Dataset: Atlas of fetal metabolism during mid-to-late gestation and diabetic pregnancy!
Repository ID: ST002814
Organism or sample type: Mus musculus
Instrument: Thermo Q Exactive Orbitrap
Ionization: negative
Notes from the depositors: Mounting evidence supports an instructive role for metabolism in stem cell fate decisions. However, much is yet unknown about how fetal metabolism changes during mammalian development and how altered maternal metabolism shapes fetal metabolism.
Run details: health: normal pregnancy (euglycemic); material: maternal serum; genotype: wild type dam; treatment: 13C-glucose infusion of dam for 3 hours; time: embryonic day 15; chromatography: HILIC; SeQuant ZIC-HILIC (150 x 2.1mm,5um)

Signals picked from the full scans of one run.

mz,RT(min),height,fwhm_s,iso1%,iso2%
259.0117,8.74,6.3e4,39,-,-
198.9528,8.74,5.1e4,32,-,-
116.9579,8.74,4.9e4,48,-,-
431.0201,8.74,4.8e4,22,-,-
168.0484,8.74,4.7e4,51,-,-
399.0219,8.74,4.5e4,35,-,-
144.9738,8.74,4.2e4,45,-,-
258.9198,8.74,3.8e4,16,-,-
206.0452,8.74,3.7e4,26,-,-
184.9510,8.74,3.3e4,87,-,-
250.0355,8.74,3.3e4,16,-,-
188.9378,8.74,3.0e4,13,-,-
276.9304,8.74,2.8e4,13,-,-
94.9689,8.74,2.6e4,80,-,-
524.1377,8.74,2.6e4,13,-,-
355.0053,8.74,2.1e4,23,-,-
239.0329,8.79,1.1e5,16,-,-
260.0877,8.79,5.4e4,13,-,-
310.9987,8.79,2.2e4,23,-,-
100.0388,8.79,1.7e4,29,-,-
78.9573,8.85,3.6e5,13,-,-
103.0295,8.85,3.1e5,13,-,-
451.1240,8.85,1.8e5,13,-,-
274.1398,8.85,1.6e5,16,-,-
104.0328,8.85,9.7e4,17,-,-
237.9875,8.85,9.2e4,10,-,-
196.0439,8.85,7.2e4,20,-,-
305.0978,8.85,6.4e4,48,-,-
403.0724,8.85,5.4e4,20,-,-
199.0541,8.85,4.5e4,20,-,-
197.0473,8.85,1.9e4,13,-,-
254.9121,8.90,5.7e5,42,-,-
242.9899,8.90,3.6e5,13,-,-
307.0059,8.90,3.2e5,17,-,-
291.0111,8.90,1.9e5,17,-,-
236.9013,8.90,1.1e5,38,-,-
352.8887,8.90,1.1e5,35,-,-
525.9394,8.90,7.7e4,52,-,-
144.9658,8.90,7.4e4,20,-,-
319.0353,8.90,7.2e4,13,-,-
622.9580,8.90,3.5e4,35,-,-
334.8781,8.96,5.0e5,32,4,-
96.9421,8.96,4.3e5,13,-,-
96.9568,8.96,4.0e5,13,-,-
221.0587,8.96,3.5e5,17,13,-
194.9733,8.96,2.9e5,19,-,-
288.9955,8.96,2.8e5,20,-,-
432.8543,8.96,1.4e5,26,-,-
333.0578,8.96,5.8e4,16,-,-
194.9952,8.96,5.6e4,13,-,-
196.8933,8.96,5.0e4,26,-,-
585.0109,8.96,2.7e4,20,-,-
114.9564,8.96,1.9e4,71,-,-
139.0053,8.96,1.8e4,20,-,-
586.8512,9.01,4.7e5,16,-,-
158.9237,9.01,3.9e5,16,-,-
684.8281,9.01,2.1e5,10,-,-
496.8605,9.01,1.6e5,16,-,-
118.9499,9.01,1.6e5,48,-,-
392.9027,9.01,1.6e5,16,-,-
427.0050,9.01,1.3e5,48,-,-
308.0561,9.01,1.3e5,48,-,-
178.9386,9.01,1.3e5,16,-,-
398.8841,9.01,1.2e5,16,-,-
300.8487,9.01,1.1e5,13,-,-
398.8252,9.01,8.5e4,13,-,-
78.9649,9.01,7.7e4,13,-,-
804.7841,9.01,6.5e4,16,-,-
904.7259,9.01,5.5e4,13,-,-
495.8643,9.01,5.0e4,13,-,-
171.1375,9.01,4.4e4,93,-,-
78.9388,9.01,4.4e4,16,-,-
135.0434,9.01,3.4e4,68,-,-
624.8019,9.01,3.4e4,16,-,-
117.0540,9.01,2.3e4,64,-,-
135.9434,9.01,2.3e4,23,-,-
356.9671,9.07,5.8e5,23,10,5
96.9577,9.07,5.0e5,13,-,-
96.9427,9.07,5.0e5,16,-,-
140.9157,9.07,4.2e5,20,-,-
96.9713,9.07,3.1e5,20,-,-
194.9140,9.07,2.3e5,19,-,-
122.9052,9.07,2.1e5,16,-,-
608.8352,9.07,2.1e5,23,-,-
220.8823,9.07,1.9e5,20,-,-
318.8590,9.07,1.8e5,16,-,-
132.9929,9.07,1.7e5,22,-,-
96.9813,9.07,1.5e5,16,-,-
238.8930,9.07,1.5e5,20,-,-
96.9723,9.07,1.2e5,16,-,-
706.8113,9.07,1.1e5,20,-,-
510.8419,9.07,1.1e5,19,30,-
292.8659,9.07,1.0e5,20,-,-
277.0319,9.07,8.4e4,20,-,-
194.9576,9.07,7.9e4,13,-,-
117.0082,9.07,7.8e4,10,-,-
336.8693,9.07,7.5e4,13,-,-
416.8353,9.07,6.9e4,13,-,-
176.9076,9.07,5.2e4,13,-,-
78.9494,9.07,4.5e4,16,-,-
526.8301,9.07,4.2e4,23,-,-
902.7594,9.07,3.7e4,13,-,-
828.7305,9.07,3.3e4,20,-,-
156.1013,9.07,2.9e4,74,-,-
186.1121,9.07,2.9e4,80,-,-
220.1455,9.07,2.2e4,83,-,-
157.0601,9.07,1.8e4,32,-,-
261.1486,9.07,1.7e4,55,-,-
510.8582,9.12,3.6e5,23,-,-
96.9937,9.12,1.4e5,39,-,-
412.8676,9.12,1.4e5,23,-,-
96.9757,9.12,8.9e4,93,-,-
487.0349,9.12,7.3e4,23,-,-
601.9850,9.12,7.1e4,26,-,-
428.8544,9.12,6.2e4,29,-,-
195.0196,9.12,6.1e4,26,-,-
652.7529,9.12,6.1e4,20,-,-
730.7547,9.12,4.7e4,20,-,-
132.9900,9.12,4.1e4,19,-,-
184.9319,9.12,4.0e4,71,-,-
93.0330,9.12,3.3e4,87,-,-
157.0854,9.12,3.1e4,83,-,-
96.9833,9.12,3.0e4,35,-,-
414.8842,9.12,2.8e4,20,-,-
89.0412,9.12,2.7e4,83,-,-
246.9603,9.12,2.2e4,80,-,-
826.7623,9.12,2.1e4,23,-,-
288.0114,9.17,5.4e5,16,7,-
358.9826,9.17,3.2e5,19,10,-
385.9878,9.17,2.8e5,16,-,-
275.0206,9.17,2.6e5,16,-,-
238.9756,9.17,2.5e5,13,20,-
96.9794,9.17,2.4e5,20,-,-
96.9593,9.17,2.1e5,19,-,-
134.0338,9.17,1.6e5,16,-,-
133.9745,9.17,1.3e5,13,-,-
163.0232,9.17,9.0e4,33,-,-
172.0235,9.17,8.2e4,19,-,-
233.9998,9.17,7.6e4,16,-,-
134.0199,9.17,7.2e4,19,-,-
328.9731,9.17,7.1e4,19,-,-
504.0088,9.17,6.6e4,35,-,-
134.9772,9.17,6.1e4,13,-,-
237.9792,9.17,5.4e4,13,-,-
233.1534,9.17,5.3e4,93,-,-
80.9636,9.17,4.7e4,41,-,-
146.0443,9.17,4.6e4,16,-,-
105.0176,9.17,4.5e4,52,-,-
728.7909,9.17,4.2e4,23,-,-
424.0473,9.17,3.6e4,16,-,-
802.9339,9.17,2.5e4,22,-,-
133.0541,9.23,5.6e5,13,12,14
132.9957,9.23,5.5e5,19,-,-
133.0073,9.23,5.2e5,16,12,-
314.9040,9.23,4.5e5,38,-,-
133.0084,9.23,4.2e5,13,15,-
71.0123,9.23,3.3e5,16,-,-
118.0121,9.23,2.9e5,19,-,-
510.9920,9.23,2.1e5,35,19,-
133.0193,9.23,1.7e5,16,-,-
132.9982,9.23,1.6e5,13,-,-
133.0062,9.23,1.6e5,19,-,-
704.9573,9.23,1.2e5,22,23,-
133.0210,9.23,1.0e5,13,-,-
168.0803,9.23,9.7e4,462,-,-
182.8987,9.23,8.0e4,26,-,-
137.0234,9.23,7.5e4,19,-,-
252.9718,9.23,7.3e4,16,-,-
72.9914,9.23,6.9e4,16,-,-
136.0393,9.23,6.9e4,16,-,-
129.9985,9.23,6.8e4,22,-,-
530.9515,9.23,6.5e4,42,-,-
295.0036,9.23,6.4e4,26,-,-
119.0154,9.23,6.2e4,13,-,-
532.8391,9.23,6.0e4,35,-,-
630.8159,9.23,5.3e4,29,-,-
413.0153,9.23,5.2e4,42,-,-
406.0324,9.23,4.7e4,42,-,-
72.0156,9.23,4.5e4,13,-,-
185.9977,9.23,4.3e4,25,-,-
146.0231,9.23,4.0e4,52,-,-
330.8779,9.23,3.9e4,38,-,-
309.9936,9.23,3.8e4,19,-,-
552.7997,9.23,3.2e4,13,-,-
374.9457,9.23,2.9e4,13,-,-
177.0024,9.23,2.7e4,22,-,-
128.9908,9.23,2.5e4,16,-,-
231.9988,9.23,2.5e4,13,-,-
131.0697,9.23,2.0e4,67,-,-
74.0232,9.23,2.0e4,46,-,-
182.9424,9.23,1.8e4,32,-,-
606.9806,9.28,2.2e5,32,25,12
132.9706,9.28,1.8e5,26,-,-
133.0342,9.28,1.2e5,10,-,-
133.0327,9.28,1.2e5,19,-,-
182.9876,9.28,1.2e5,83,-,-
505.9859,9.28,1.0e5,16,-,-
316.9526,9.28,4.5e4,13,-,-
182.9737,9.28,3.8e4,80,-,-
308.9670,9.28,3.4e4,13,-,-
276.9695,9.28,3.3e4,28,-,-
134.0372,9.28,3.0e4,16,-,-
349.0203,9.28,2.9e4,13,-,-
570.9593,9.28,2.7e4,13,-,-
255.9116,9.28,2.1e4,22,-,-
436.8253,9.28,2.1e4,26,-,-
228.2037,9.28,2.0e4,71,-,-
509.0036,9.33,2.4e5,32,24,-
198.9163,9.33,9.2e4,42,-,-
454.8364,9.33,6.1e4,25,-,-
434.8620,9.33,5.7e4,42,-,-
726.9389,9.33,4.9e4,22,-,-
356.8601,9.33,4.7e4,22,-,-
232.9010,9.33,4.6e4,22,-,-
272.9461,9.33,4.3e4,16,-,-
236.9867,9.33,4.2e4,19,-,-
394.8442,9.33,3.9e4,16,-,-
314.8786,9.33,3.9e4,22,-,-
378.8852,9.33,3.0e4,19,-,-
272.9228,9.33,2.9e4,42,-,-
532.9733,9.33,2.8e4,22,-,-
276.8937,9.33,2.7e4,16,-,-
184.8946,9.33,2.6e4,32,-,-
630.9516,9.33,2.3e4,16,-,-
164.9535,9.33,2.1e4,80,-,-
180.9894,9.33,2.1e4,13,-,-
280.9085,9.33,1.7e4,13,-,-
216.9269,9.38,3.3e5,45,-,-
174.9453,9.38,2.9e5,48,-,-
530.9857,9.38,1.1e5,25,29,-
628.9626,9.38,7.7e4,25,27,-
336.8859,9.38,6.4e4,22,-,-
136.9604,9.38,5.9e4,48,-,-
467.0114,9.38,4.5e4,16,-,-
180.9505,9.38,4.5e4,45,-,-
439.0944,9.38,4.2e4,13,-,-
469.0273,9.38,4.0e4,16,-,-
189.0500,9.38,3.6e4,13,-,-
149.0074,9.38,3.3e4,13,-,-
96.0075,9.38,3.2e4,87,-,-
220.8983,9.38,2.7e4,19,-,-
304.9810,9.38,2.2e4,16,-,-
134.9238,9.38,1.8e4,16,-,-
307.1498,9.44,3.0e5,19,30,14
304.9901,9.44,2.4e5,19,-,-
313.1699,9.44,1.6e5,16,-,-
261.0716,9.44,1.5e5,19,-,-
346.9915,9.44,1.1e5,19,-,-
328.9358,9.44,1.0e5,16,-,-
134.9857,9.44,8.1e4,19,-,-
335.1560,9.44,5.9e4,13,-,-
293.1341,9.44,5.9e4,19,-,-
359.0482,9.44,5.8e4,13,-,-
405.1260,9.44,4.8e4,13,-,-
206.9323,9.44,4.7e4,13,-,-
426.9121,9.44,4.4e4,13,-,-
402.9667,9.44,3.2e4,13,-,-
341.1755,9.44,3.2e4,13,-,-
358.8850,9.44,3.0e4,19,-,-
299.1543,9.44,2.8e4,45,-,-
310.1600,9.44,2.6e4,13,-,-
135.0057,9.44,2.5e4,28,-,-
187.1071,9.44,2.5e4,16,-,-
454.9914,9.44,2.1e4,13,-,-
650.9450,9.44,2.1e4,13,-,-
294.9043,9.44,1.9e4,16,-,-
348.9968,9.44,1.7e4,16,-,-
415.0347,9.49,3.7e5,13,19,-
423.0204,9.49,1.5e5,13,-,-
258.9767,9.49,1.4e5,13,-,-
346.9460,9.49,1.3e5,16,-,-
433.0092,9.49,1.3e5,19,23,-
289.1141,9.49,9.7e4,13,-,-
326.9717,9.49,9.3e4,16,-,-
182.9550,9.49,9.1e4,41,-,-
182.9559,9.49,8.7e4,13,-,-
210.0235,9.49,6.9e4,16,-,-
228.9952,9.49,6.6e4,13,-,-
128.9836,9.49,5.6e4,13,-,-
139.0416,9.49,5.4e4,16,-,-
138.0382,9.49,5.3e4,16,-,-
390.9526,9.49,5.3e4,16,-,-
364.9566,9.49,4.8e4,16,-,-
158.9424,9.49,4.4e4,19,-,-
115.0384,9.49,4.1e4,29,-,-
88.9864,9.49,3.9e4,19,-,-
238.9091,9.49,3.5e4,16,-,-
422.0246,9.49,3.4e4,13,-,-
213.0332,9.49,3.4e4,13,-,-
823.0647,9.49,3.0e4,19,62,-
252.9229,9.49,3.0e4,13,-,-
238.1264,9.49,2.8e4,83,-,-
434.9968,9.49,2.5e4,19,-,-
196.9274,9.49,2.4e4,13,-,-
546.9613,9.49,2.3e4,16,-,-
286.0119,9.49,1.7e4,13,-,-
523.0549,9.54,2.0e5,13,-,-
152.9846,9.54,1.4e5,16,-,-
135.0116,9.54,1.2e5,19,-,-
335.0332,9.54,1.2e5,16,-,-
432.9748,9.54,1.1e5,32,-,-
135.0696,9.54,9.2e4,19,-,-
543.0192,9.54,8.0e4,13,-,-
135.0435,9.54,7.8e4,28,-,-
310.9868,9.54,6.3e4,13,-,-
388.9642,9.54,5.9e4,13,-,-
182.9952,9.54,5.5e4,65,-,-
298.0448,9.54,4.6e4,13,-,-
152.0337,9.54,4.4e4,90,-,-
627.1100,9.54,4.1e4,16,50,-
94.9914,9.54,3.5e4,25,-,-
369.0039,9.54,3.2e4,32,-,-
122.9659,9.54,2.3e4,13,-,-
431.0144,9.59,2.9e5,10,-,-
449.0246,9.59,1.8e5,10,-,-
439.0167,9.59,6.9e4,10,-,-
499.1032,9.65,3.5e5,21,-,-
351.0132,9.65,3.3e5,13,-,-
607.1292,9.65,2.9e5,28,-,-
88.0378,9.65,1.5e5,10,-,-
199.9680,9.65,9.4e4,25,-,-
605.1389,9.70,3.9e5,19,-,-
352.0127,9.70,2.9e5,16,-,-
182.9680,9.70,1.3e5,29,-,-
175.5022,9.70,1.1e5,18,-,-
277.0668,9.75,5.2e5,15,-,-
100.0387,9.75,4.9e5,12,-,-
86.0231,9.75,4.4e5,18,-,-
157.0966,9.75,3.7e5,15,-,-
73.0214,9.75,2.7e5,15,-,-
102.0181,9.75,2.7e5,15,-,-
185.0554,9.75,2.6e5,15,-,-
75.0072,9.75,2.6e5,44,-,-
129.0652,9.75,2.6e5,15,-,-
245.0771,9.75,2.4e5,18,-,-
217.0818,9.75,2.3e5,15,-,-
132.0468,9.75,2.1e5,12,-,-
141.0653,9.75,2.1e5,12,-,-
233.0764,9.75,1.8e5,15,-,-
175.0026,9.75,1.7e5,18,-,-
171.0760,9.75,1.5e5,15,-,-
98.0231,9.75,1.5e5,18,-,-
185.9976,9.75,1.3e5,15,-,-
159.0759,9.75,1.3e5,15,-,-
636.0832,9.75,1.2e5,22,-,-
87.0435,9.75,1.1e5,525,-,-
898.2445,9.75,1.1e5,25,-,-
497.0420,9.75,1.1e5,22,-,-
145.0244,9.80,5.7e5,15,-,-
145.0472,9.80,4.6e5,15,-,-
144.9884,9.80,4.5e5,19,-,-
173.0552,9.80,4.3e5,15,-,-
215.0661,9.80,4.3e5,15,-,-
347.9998,9.80,4.0e5,22,-,-
583.1240,9.80,3.9e5,12,-,-
159.1123,9.80,3.6e5,18,-,-
123.0267,9.80,3.5e5,15,-,-
157.0603,9.80,3.5e5,15,-,-
145.0271,9.80,3.3e5,15,-,-
913.2084,9.80,3.2e5,18,56,-
87.0304,9.80,1.7e5,15,-,-
201.0503,9.80,1.7e5,12,-,-
640.0894,9.80,1.6e5,12,-,-
91.2423,9.80,1.6e5,18,-,-
477.0748,9.80,1.6e5,19,-,-
247.0556,9.80,1.4e5,18,-,-
583.5478,9.80,1.4e5,19,-,-
222.9852,9.80,9.0e4,22,-,-
130.0857,9.80,8.7e4,174,-,-
173.4954,9.85,2.1e5,18,-,-
243.5064,9.85,1.9e5,22,-,-
205.0342,9.85,1.6e5,9,-,-
123.0046,9.85,1.4e5,15,-,-
118.9969,9.90,1.4e5,16,-,-
182.9350,9.90,1.2e5,99,-,-
897.2407,9.96,2.8e5,29,-,-
391.0636,9.96,1.5e5,13,-,-
103.9973,9.96,5.2e4,59,-,-
431.0146,10.01,3.3e5,17,-,-
703.1306,10.01,2.6e5,10,-,-
201.1343,10.01,2.4e5,17,-,-
449.0249,10.01,2.3e5,14,-,-
168.9796,10.01,1.2e5,17,-,-
190.0343,10.01,1.2e5,10,-,-
146.0442,10.01,1.1e5,17,-,-
501.1193,10.01,7.3e4,17,-,-
133.0504,10.01,7.2e4,396,-,-
91.0205,10.01,7.0e4,396,-,-
661.0934,10.01,5.8e4,14,-,-
473.0321,10.01,4.5e4,10,-,-
185.0254,10.01,3.4e4,40,-,-
102.0625,10.01,2.7e4,382,-,-
165.0389,10.07,4.4e5,17,7,-
411.0405,10.07,4.1e5,17,10,-
335.0459,10.07,1.6e5,13,-,-
313.0028,10.07,1.5e5,17,-,-
509.0172,10.07,1.2e5,13,-,-
147.0282,10.07,8.4e4,20,-,-
329.0373,10.07,7.6e4,17,-,-
525.9396,10.07,7.1e4,13,-,-
